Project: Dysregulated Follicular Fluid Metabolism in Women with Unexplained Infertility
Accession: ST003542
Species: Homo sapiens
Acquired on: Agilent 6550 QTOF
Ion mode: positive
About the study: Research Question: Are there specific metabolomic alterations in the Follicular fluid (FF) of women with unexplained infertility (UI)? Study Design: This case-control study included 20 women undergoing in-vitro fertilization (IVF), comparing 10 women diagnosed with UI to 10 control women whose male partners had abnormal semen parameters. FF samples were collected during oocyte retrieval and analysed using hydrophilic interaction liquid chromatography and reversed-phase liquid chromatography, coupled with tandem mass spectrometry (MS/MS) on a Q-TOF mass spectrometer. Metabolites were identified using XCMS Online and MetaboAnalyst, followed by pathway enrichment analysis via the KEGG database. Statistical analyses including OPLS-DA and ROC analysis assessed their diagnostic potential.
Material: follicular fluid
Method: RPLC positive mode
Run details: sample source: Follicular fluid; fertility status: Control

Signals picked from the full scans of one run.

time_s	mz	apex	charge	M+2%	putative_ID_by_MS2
390	196.1668	1.6e5	1	-
390	228.2288	7.6e4	1	-
390	710.4080	4.1e4	1	-
393	304.2444	1.9e5	1	2
393	375.2804	8.4e4	1	4
396	286.2330	4.0e4	1	-
399	604.3493	9.6e6	1	7
399	609.3034	5.1e6	1	6
399	587.3214	2.7e6	1	5
399	632.3786	1.6e6	1	6
399	625.2760	1.5e5	1	11
399	618.3623	1.4e5	1	7
399	294.1634	1.1e5	2	-
399	305.1544	7.4e4	2	-
399	302.6766	5.8e4	2	-
399	313.1371	5.4e4	2	-
399	316.1455	4.9e4	2	-
402	520.3279	6.9e6	1	4
402	525.2826	2.1e6	1	4
402	503.3011	1.4e6	-	-	C22H46O12 [M+H]+
402	548.3584	7.1e5	1	5
402	541.2552	8.2e4	1	-
402	534.3416	6.6e4	1	-
402	505.3067	5.7e4	-	-
402	184.1667	4.2e4	1	-
405	274.2710	8.0e5	1	2
405	437.1887	4.2e5	1	4
405	387.1874	1.1e5	1	4
405	277.1759	4.7e4	-	-
405	453.1612	4.4e4	1	10
407	415.2071	2.2e6	1	3
407	460.2649	8.0e5	1	-
407	119.0839	4.9e5	1	-
407	432.2336	1.9e5	1	-
407	446.2490	5.2e4	-	-
407	342.2590	4.3e4	1	-
407	502.3159	3.9e4	-	-
413	648.3753	9.1e6	1	8
413	653.3293	3.8e6	1	7
413	631.3474	2.3e6	1	-
413	676.4048	1.3e6	1	7
413	316.1775	3.7e5	2	-
413	324.6901	2.4e5	2	-
413	327.1688	2.0e5	2	-
413	669.3018	1.4e5	1	12
413	662.3882	1.2e5	1	6
413	333.2032	9.4e4	2	-
413	335.6803	8.2e4	2	-
413	338.1583	7.3e4	2	-
413	335.1505	5.8e4	-	-
416	564.3539	6.4e6	1	5
416	569.3088	1.8e6	1	5
416	547.3273	1.1e6	-	-
416	592.3846	5.7e5	1	5
416	585.2812	8.3e4	1	-
416	578.3673	5.7e4	1	17
421	615.3977	1.9e6	1	10
421	317.2426	5.3e5	1	2
421	637.3799	2.9e5	1	9
421	842.4859	9.5e4	1	10
421	597.3858	6.3e4	1	-
421	546.3420	4.8e4	-	-
426	692.4008	7.8e6	1	8
426	697.3552	2.6e6	1	7
426	675.3733	1.4e6	-	-
426	720.4307	8.7e5	1	8
426	338.1904	5.3e5	2	-
426	346.7034	4.8e5	2	-
426	349.1806	2.9e5	2	-
426	355.2165	2.3e5	2	-
426	357.6936	1.7e5	2	-
426	713.3274	1.0e5	1	13
426	360.1714	8.8e4	2	-
426	706.4136	7.6e4	1	8
426	357.1636	6.3e4	-	-
429	608.3796	5.7e6	1	6
429	613.3346	1.4e6	1	-
429	591.3534	7.3e5	-	-
429	636.4102	4.6e5	-	-
429	296.1793	9.1e4	2	-
429	629.3070	6.9e4	1	-
429	307.1701	5.4e4	2	-
429	304.6922	4.5e4	2	-
429	622.3927	4.3e4	1	-
432	315.2289	7.3e6	1	-	C21H31O2+
432	297.2173	1.5e5	1	-
432	590.3671	5.0e4	-	-
435	886.5122	1.8e5	1	10
435	301.1371	1.2e5	1	5
435	891.4666	8.5e4	1	11
435	149.0210	7.0e4	1	-
440	736.4262	6.5e6	1	9
440	741.3810	2.0e6	1	9
440	657.3608	1.0e6	1	6
440	368.7163	8.3e5	2	-
440	719.3994	8.2e5	-	-
440	764.4564	7.4e5	1	9
440	360.2033	6.9e5	2	-
440	377.2293	4.2e5	2	-
440	371.1940	3.5e5	2	-
